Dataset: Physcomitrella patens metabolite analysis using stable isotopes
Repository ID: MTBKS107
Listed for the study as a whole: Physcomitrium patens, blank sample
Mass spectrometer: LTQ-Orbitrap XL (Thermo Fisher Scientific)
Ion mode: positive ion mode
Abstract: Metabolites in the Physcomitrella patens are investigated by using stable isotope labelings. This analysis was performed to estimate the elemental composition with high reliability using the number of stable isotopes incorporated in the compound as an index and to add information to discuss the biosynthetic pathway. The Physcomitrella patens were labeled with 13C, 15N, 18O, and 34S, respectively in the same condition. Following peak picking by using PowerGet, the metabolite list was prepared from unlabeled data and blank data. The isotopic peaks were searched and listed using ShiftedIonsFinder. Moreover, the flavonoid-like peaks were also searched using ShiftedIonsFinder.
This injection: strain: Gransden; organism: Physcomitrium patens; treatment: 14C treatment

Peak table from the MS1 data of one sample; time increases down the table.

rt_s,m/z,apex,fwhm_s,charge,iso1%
1111,420.150,5.2e4,7,-,-
1111,667.235,5.2e4,7,-,-
1111,422.157,4.0e4,7,1,43
1111,594.230,3.7e4,16,-,-
1111,595.233,3.7e4,11,1,60
1113,278.207,1.9e5,9,-,-
1113,355.102,1.4e5,10,-,-
1113,468.059,1.3e5,10,1,43
1113,467.051,8.2e4,10,-,-
1113,337.092,6.8e4,10,-,-
1113,762.246,6.3e4,8,-,-
1113,599.391,6.2e4,14,1,31
1113,429.216,5.4e4,10,-,-
1113,319.081,5.3e4,10,1,36
1113,764.252,3.6e4,8,-,-
1113,427.032,3.6e4,10,1,45
1113,338.095,3.5e4,10,1,30
1113,362.207,3.2e4,9,-,-
1113,234.533,3.1e4,8,-,-
1115,404.155,1.4e5,8,-,-
1115,418.171,1.3e5,10,1,40
1115,405.159,1.2e5,8,-,-
1115,428.213,7.1e4,10,-,-
1115,356.106,6.9e4,10,1,33
1115,406.162,6.6e4,8,-,-
1115,387.129,4.5e4,8,-,-
1115,388.132,4.2e4,8,-,-
1115,407.165,3.1e4,8,1,40
1115,432.187,3.0e4,8,-,-
1117,367.160,3.6e4,11,-,-
1117,368.163,3.0e4,9,1,29
1124,346.141,1.3e5,9,-,-
1124,273.217,1.3e5,11,-,-
1124,738.281,1.0e5,11,1,67
1124,372.165,9.9e4,9,-,-
1124,409.180,8.1e4,9,-,-
1124,274.221,7.5e4,11,-,-
1124,408.177,7.2e4,9,-,-
1124,347.144,6.1e4,9,-,-
1124,410.183,5.7e4,9,-,-
1124,373.169,5.6e4,9,-,-
1124,275.224,3.5e4,11,-,-
1124,165.055,3.1e4,9,-,-
1124,772.286,2.9e4,18,1,77
1127,756.292,3.7e4,9,1,66
1127,423.143,3.2e4,9,-,-
1129,191.070,3.9e4,9,-,-
1129,388.160,3.7e4,9,-,-
1129,389.164,3.3e4,9,-,-
1130,209.165,2.4e5,7,1,21
1130,492.688,1.0e5,9,2,57
1130,492.186,8.4e4,9,-,-
1130,418.135,5.7e4,9,-,-
1130,206.661,4.9e4,6,-,-
1130,207.162,3.5e4,6,-,-
1132,417.324,2.0e5,6,-,-
1132,187.152,1.6e5,8,-,-
1132,158.003,1.3e5,47,-,-
1132,418.327,1.0e5,6,1,41
1132,187.653,9.5e4,8,-,-
1132,158.961,8.9e4,216,-,-
1132,188.155,6.4e4,8,1,22
1132,419.138,5.2e4,9,-,-
1132,130.065,4.6e4,8,-,-
1132,283.155,4.3e4,6,-,-
1132,188.658,3.9e4,6,2,36
1132,420.141,3.4e4,9,-,-
1132,222.149,3.3e4,8,-,-
1132,475.303,3.0e4,6,-,-
1132,377.310,3.0e4,8,3,37
1134,374.300,1.7e5,8,-,-
1134,375.303,9.1e4,8,-,-
1134,376.306,5.3e4,8,-,-
1134,310.092,3.8e4,10,-,-
1134,188.656,3.5e4,8,2,41
1134,446.156,3.2e4,9,1,36
1137,230.158,1.2e5,9,-,-
1137,770.271,8.7e4,8,1,74
1137,594.230,4.5e4,11,-,-
1137,595.233,3.9e4,14,-,-
1137,231.161,3.5e4,9,-,-
1137,773.279,3.5e4,8,1,63
1137,596.236,3.3e4,11,1,60
1139,299.171,1.2e5,10,-,-
1139,155.154,8.0e4,6,-,-
1139,300.174,4.8e4,6,-,-
1141,429.180,1.6e5,10,-,-
1141,428.176,1.5e5,10,-,-
1141,425.175,9.9e4,10,-,-
1141,424.172,7.9e4,10,-,-
1141,426.178,6.2e4,10,-,-
1141,431.187,5.8e4,10,1,33
1141,274.238,5.7e4,8,-,-
1141,199.988,4.6e4,361,-,-
1141,427.182,3.3e4,10,1,33
1143,430.183,1.0e5,10,-,-
1143,394.143,5.7e4,10,-,-
1143,393.139,5.6e4,10,-,-
1143,395.146,4.1e4,10,-,-
1146,338.216,2.3e5,8,-,-
1146,339.219,1.3e5,8,-,-
1146,340.222,5.9e4,8,-,-
1147,388.254,1.8e5,8,1,16
1147,208.664,1.1e5,8,1,21
1147,372.297,6.3e4,8,-,-
1147,300.199,5.5e4,13,2,31
1147,416.286,5.5e4,8,-,-
1147,371.228,3.1e4,8,-,-
1149,423.143,3.4e4,11,-,-
1152,418.161,8.4e4,9,1,42
1152,549.165,7.6e4,11,-,-
1152,550.168,6.9e4,11,-,-
1152,548.161,5.9e4,11,-,-
1152,551.171,4.5e4,11,1,54
1152,532.138,4.1e4,11,-,-
1152,533.142,3.5e4,11,-,-
1152,531.135,3.3e4,14,-,-
1152,599.390,3.2e4,13,1,42
1154,259.202,1.1e5,9,-,-
1154,373.296,1.0e5,12,-,-
1154,260.205,9.5e4,9,-,-
1154,274.238,9.5e4,9,1,16
1154,374.300,7.6e4,9,-,-
1154,261.208,5.4e4,9,-,-
1154,187.152,5.3e4,12,-,-
1154,187.653,4.8e4,12,-,-
1154,375.303,4.6e4,9,-,-
1154,174.112,3.6e4,12,-,-
1156,374.145,2.4e5,9,-,-
1156,375.148,1.4e5,9,1,37
1156,402.176,6.9e4,9,-,-
1156,405.159,6.0e4,14,-,-
1156,260.258,4.3e4,9,1,13
1156,219.170,4.0e4,9,-,-
1156,406.162,3.5e4,14,1,35
1156,403.179,3.4e4,9,-,-
1159,328.103,7.9e4,9,-,-
1159,376.223,6.8e4,9,-,-
1159,410.166,6.3e4,14,-,-
1159,329.106,5.3e4,9,1,31
1159,404.155,5.2e4,15,-,-
1159,377.227,5.0e4,9,-,-
1159,411.169,4.6e4,14,-,-
1159,439.201,3.4e4,12,-,-
1159,378.230,3.3e4,9,-,-
1159,438.197,3.2e4,12,-,-
1161,398.166,5.4e4,10,-,-
1161,399.169,3.9e4,10,-,-
1163,158.003,1.3e5,152,-,-
1163,337.212,1.1e5,10,-,-
1163,338.216,7.2e4,10,-,-
1163,339.219,4.2e4,10,-,-
1166,669.277,5.5e4,10,1,58
1169,383.164,7.5e4,10,-,-
1169,382.161,6.8e4,10,-,-
1169,384.168,4.7e4,10,-,-
1169,402.233,3.7e4,7,-,-
1171,446.130,4.6e4,10,-,-
1171,160.133,4.0e4,10,-,-
1171,447.133,3.2e4,10,1,40
1171,205.191,2.9e4,10,-,-
1173,130.159,2.0e5,12,1,8
1173,275.224,1.8e5,10,-,-
1173,276.227,7.8e4,10,-,-
1173,277.231,3.4e4,10,-,-
1176,384.187,5.9e4,10,-,-
1176,385.190,4.0e4,10,-,-
1176,412.218,3.5e4,10,-,-
1178,404.228,6.6e4,10,-,-
1178,405.231,6.4e4,7,-,-
1178,432.259,6.0e4,10,-,-
1178,409.180,5.8e4,12,-,-
1178,408.177,5.4e4,10,-,-
1178,433.263,5.1e4,10,-,-
1178,410.183,4.6e4,12,-,-
1178,406.235,3.9e4,7,-,-
1178,259.202,3.3e4,12,-,-
1181,443.171,4.7e4,11,-,-
1181,443.672,4.4e4,16,-,-
1181,444.174,4.3e4,14,2,56
1183,410.166,4.4e4,13,-,-
1185,432.281,1.9e5,11,1,17
1185,338.153,1.6e5,8,-,-
1185,407.165,1.5e5,8,1,43
1185,391.143,1.4e5,8,1,39
1185,373.113,1.4e5,8,-,-
1185,418.171,1.1e5,8,-,-
1185,436.172,8.4e4,8,-,-
1185,432.187,8.1e4,8,-,-
1185,433.190,7.9e4,8,-,-
1185,339.157,7.5e4,8,-,-
1185,374.116,7.2e4,8,1,32
1185,437.175,6.9e4,8,-,-
1185,419.174,6.9e4,8,1,31
1185,355.102,6.5e4,8,-,-
1185,319.081,5.8e4,8,-,-
1185,333.097,5.2e4,8,-,-
1185,438.178,5.1e4,8,-,-
1185,434.193,5.0e4,8,-,-
1185,337.092,4.6e4,8,-,-
